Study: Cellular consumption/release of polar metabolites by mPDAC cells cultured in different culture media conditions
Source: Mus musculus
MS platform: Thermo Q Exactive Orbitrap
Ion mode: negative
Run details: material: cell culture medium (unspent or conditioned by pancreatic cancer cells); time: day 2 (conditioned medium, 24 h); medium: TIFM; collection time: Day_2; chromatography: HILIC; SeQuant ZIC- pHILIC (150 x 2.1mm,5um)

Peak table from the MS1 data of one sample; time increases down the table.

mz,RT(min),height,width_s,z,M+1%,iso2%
144.031,4.71,3.2e4,29,-,-,-
188.941,4.73,7.7e4,113,-,-,-
414.879,4.73,3.5e4,36,-,-,-
335.905,4.73,3.4e4,30,-,-,-
423.917,4.73,2.9e4,5,-,-,-
124.008,4.75,7.7e4,41,-,-,-
540.835,4.75,2.3e4,79,-,-,-
200.004,4.77,2.1e4,18,-,-,-
118.034,4.79,4.0e4,6,-,-,-
637.934,4.79,2.2e4,11,-,-,-
398.876,4.81,2.6e4,37,-,-,-
139.065,4.83,2.0e5,15,-,-,-
274.883,4.83,4.4e4,101,-,-,-
423.947,4.83,2.9e4,10,-,-,-
280.117,4.83,2.2e4,24,-,-,-
134.062,4.83,2.1e4,13,-,-,-
258.923,4.85,7.2e4,156,-,-,-
118.034,4.85,6.0e4,10,-,-,-
389.095,4.85,5.2e4,16,-,-,-
485.137,4.85,2.8e4,14,-,-,-
145.985,4.85,2.4e4,36,-,-,-
358.883,4.87,3.4e4,81,-,-,-
90.020,4.89,1.8e5,13,-,-,-
310.905,4.89,3.7e4,41,-,-,-
137.942,4.89,2.6e4,25,-,-,-
138.989,4.91,7.6e4,225,-,-,-
411.093,4.93,6.5e4,104,-,-,-
185.014,4.95,1.1e5,14,-,-,-
132.013,4.95,7.1e4,14,-,-,-
105.003,4.95,3.9e4,34,-,-,-
115.922,4.95,3.0e4,10,-,-,-
115.004,4.95,2.5e4,8,-,-,-
299.916,4.95,2.1e4,34,-,-,-
232.927,4.97,9.1e4,40,-,-,-
284.943,4.97,8.5e4,13,-,-,-
294.906,4.97,2.1e4,6,-,-,-
206.952,4.97,2.0e4,92,-,-,-
231.046,5.01,6.3e4,13,-,-,-
405.013,5.01,2.1e4,18,-,-,-
228.934,5.03,4.8e4,110,-,-,-
104.004,5.03,2.5e4,22,-,-,-
146.047,5.09,3.7e4,22,-,-,-
210.933,5.09,3.4e4,23,-,-,-
162.962,5.09,3.0e4,34,-,-,-
400.058,5.11,7.6e4,18,-,-,-
160.009,5.11,6.5e4,14,-,-,-
83.037,5.11,4.2e4,14,-,-,-
313.933,5.11,3.7e4,18,-,-,-
115.004,5.11,3.6e4,8,-,-,-
281.101,5.13,8.1e4,12,-,-,-
208.936,5.13,6.8e4,85,-,-,-
122.026,5.13,3.0e4,29,-,-,-
250.041,5.13,2.4e4,11,-,-,-
235.956,5.15,2.3e5,17,-,-,-
392.072,5.15,1.0e5,19,-,-,-
322.080,5.15,5.8e4,15,-,-,-
423.937,5.15,3.9e4,30,-,-,-
298.916,5.17,9.2e4,112,-,-,-
197.960,5.17,3.7e4,31,-,-,-
113.050,5.17,2.7e4,15,-,-,-
297.920,5.17,2.6e4,19,-,-,-
82.955,5.19,2.4e5,4,-,-,-
149.048,5.19,5.4e4,14,-,-,-
360.891,5.19,2.8e4,24,-,-,-
401.102,5.19,2.1e4,20,-,-,-
226.132,5.19,2.1e4,14,-,-,-
423.956,5.21,2.9e4,5,-,-,-
236.955,5.21,2.4e4,19,-,-,-
115.005,5.23,3.4e4,18,-,-,-
399.061,5.23,2.5e4,17,-,-,-
134.037,5.25,7.2e4,13,-,-,-
129.020,5.27,8.5e4,19,-,-,-
334.900,5.29,1.2e5,11,-,-,-
302.067,5.29,8.6e4,10,-,-,-
304.064,5.29,3.5e4,13,-,-,-
257.921,5.31,7.3e4,11,-,-,-
259.918,5.31,3.0e4,11,-,-,-
112.041,5.31,2.1e4,28,-,-,-
243.082,5.33,2.7e4,23,-,-,-
144.956,5.33,2.5e4,11,-,-,-
260.915,5.33,2.3e4,11,-,-,-
152.048,5.33,2.0e4,13,-,-,-
338.040,5.35,1.2e5,30,-,-,-
153.088,5.37,6.2e4,17,-,-,-
128.998,5.37,3.2e4,62,-,-,-
865.164,5.37,2.1e4,12,-,-,-
227.999,5.39,2.7e4,19,-,-,-
145.025,5.41,7.9e4,17,-,-,-
164.080,5.41,2.7e4,6,-,-,-
307.064,5.43,9.5e4,13,-,-,-
148.063,5.43,5.5e4,23,-,-,-
462.177,5.43,3.4e4,12,-,-,-
111.025,5.43,2.8e4,17,-,-,-
88.041,5.43,2.5e4,17,-,-,-
110.026,5.43,2.3e4,18,-,-,-
179.087,5.43,2.3e4,14,-,-,-
265.046,5.45,1.5e5,18,-,-,-
327.047,5.45,1.2e5,17,-,-,-
147.046,5.45,5.6e4,16,-,-,-
286.070,5.45,5.3e4,16,-,-,-
591.110,5.45,2.9e4,13,-,-,-
482.201,5.45,2.6e4,13,-,-,-
348.072,5.47,2.3e5,18,-,-,-
135.069,5.47,1.4e5,14,-,-,-
281.038,5.47,8.5e4,14,1,13,-
133.062,5.47,8.5e4,17,-,-,-
304.081,5.47,6.5e4,18,-,-,-
173.103,5.47,5.2e4,16,-,-,-
365.050,5.47,4.1e4,19,-,-,-
424.021,5.47,3.9e4,19,-,-,-
200.058,5.47,3.8e4,18,-,-,-
669.089,5.47,3.6e4,12,-,-,-
598.984,5.47,3.0e4,20,-,-,-
125.901,5.47,2.5e4,24,-,-,-
487.136,5.49,1.7e5,13,1,20,-
361.001,5.49,1.1e5,19,1,21,-
166.019,5.49,1.1e5,17,-,-,-
434.091,5.49,3.5e4,13,-,-,-
184.063,5.49,3.0e4,16,-,-,-
423.950,5.49,3.0e4,6,-,-,-
443.027,5.49,2.9e4,18,-,-,-
244.061,5.49,2.6e4,31,-,-,-
446.999,5.49,2.2e4,18,-,-,-
104.004,5.49,2.1e4,10,-,-,-
495.121,5.51,2.2e5,13,1,22,-
305.039,5.51,7.6e4,20,-,-,-
159.479,5.51,3.2e4,7,-,-,-
112.018,5.51,3.0e4,10,-,-,-
192.034,5.51,2.0e4,23,-,-,-
324.989,5.53,1.6e5,20,-,-,-
425.017,5.53,1.4e5,19,1,19,9
342.990,5.53,5.8e4,14,-,-,-
502.994,5.53,5.6e4,19,-,-,-
494.125,5.53,5.4e4,12,-,-,-
509.118,5.53,5.2e4,11,-,-,-
410.091,5.53,4.9e4,11,-,-,-
76.971,5.55,1.5e5,36,-,-,-
190.020,5.55,7.3e4,20,-,-,-
381.009,5.55,5.0e4,22,-,-,-
555.243,5.55,4.9e4,20,-,-,-
438.979,5.55,3.6e4,17,-,-,-
415.070,5.55,3.3e4,22,-,-,-
349.075,5.55,3.0e4,17,-,-,-
170.033,5.55,2.4e4,14,-,-,-
322.991,5.57,1.7e5,17,-,-,-
163.063,5.57,7.2e4,17,-,-,-
481.198,5.57,7.1e4,19,-,-,-
325.047,5.57,5.1e4,13,2,44,-
181.052,5.57,4.5e4,17,-,-,-
182.962,5.57,2.5e4,7,-,-,-
371.012,5.57,2.4e4,22,-,-,-
865.182,5.57,2.3e4,24,-,-,-
509.221,5.57,2.0e4,18,-,-,-
475.118,5.59,7.0e4,13,1,17,-
135.946,5.59,5.9e4,30,-,-,-
569.259,5.59,5.1e4,18,-,-,-
265.077,5.59,4.9e4,16,-,-,-
583.274,5.59,3.1e4,20,-,-,-
280.045,5.59,2.7e4,17,-,-,-
115.004,5.59,2.4e4,11,-,-,-
541.226,5.59,2.2e4,18,-,-,-
117.057,5.61,2.1e4,30,-,-,-
587.147,5.63,3.2e4,16,-,-,-
270.891,5.63,2.7e4,23,-,-,-
185.058,5.63,2.4e4,16,-,-,-
386.124,5.65,1.1e5,13,1,23,-
423.919,5.65,3.3e4,8,-,-,-
253.077,5.65,2.3e4,10,-,-,-
231.046,5.67,1.0e5,17,1,12,-
392.144,5.67,1.0e5,14,1,20,-
173.047,5.67,2.9e4,22,-,-,-
137.942,5.67,2.4e4,29,-,-,-
196.905,5.69,9.5e4,32,-,-,-
196.030,5.69,8.7e4,16,-,-,-
274.883,5.69,4.6e4,32,-,-,-
405.013,5.69,4.1e4,14,-,-,-
196.912,5.69,3.8e4,30,-,-,-
414.879,5.69,3.3e4,29,-,-,-
76.971,5.71,1.7e5,11,-,-,-
350.864,5.71,9.2e4,23,-,-,-
194.941,5.71,2.0e4,23,-,-,-
411.093,5.73,6.7e4,27,-,-,-
174.956,5.73,6.5e4,37,-,-,-
74.024,5.73,5.8e4,11,-,-,-
517.041,5.73,2.7e4,18,-,-,-
400.017,5.73,2.5e4,12,-,-,-
323.039,5.73,2.3e4,10,-,-,-
322.039,5.75,2.3e5,13,-,-,-
173.959,5.75,9.9e4,38,-,-,-
379.104,5.75,8.6e4,18,1,15,-
254.884,5.75,8.6e4,29,-,-,-
119.051,5.75,8.1e4,12,-,-,-
252.886,5.75,7.7e4,26,-,-,-
208.936,5.75,7.4e4,27,-,-,-
178.019,5.75,6.9e4,16,-,-,-
310.905,5.75,3.9e4,20,-,-,-
337.030,5.75,3.4e4,12,-,-,-
115.004,5.75,3.2e4,10,-,-,-
402.119,5.75,2.8e4,10,-,-,-
316.019,5.77,1.7e5,14,1,10,-
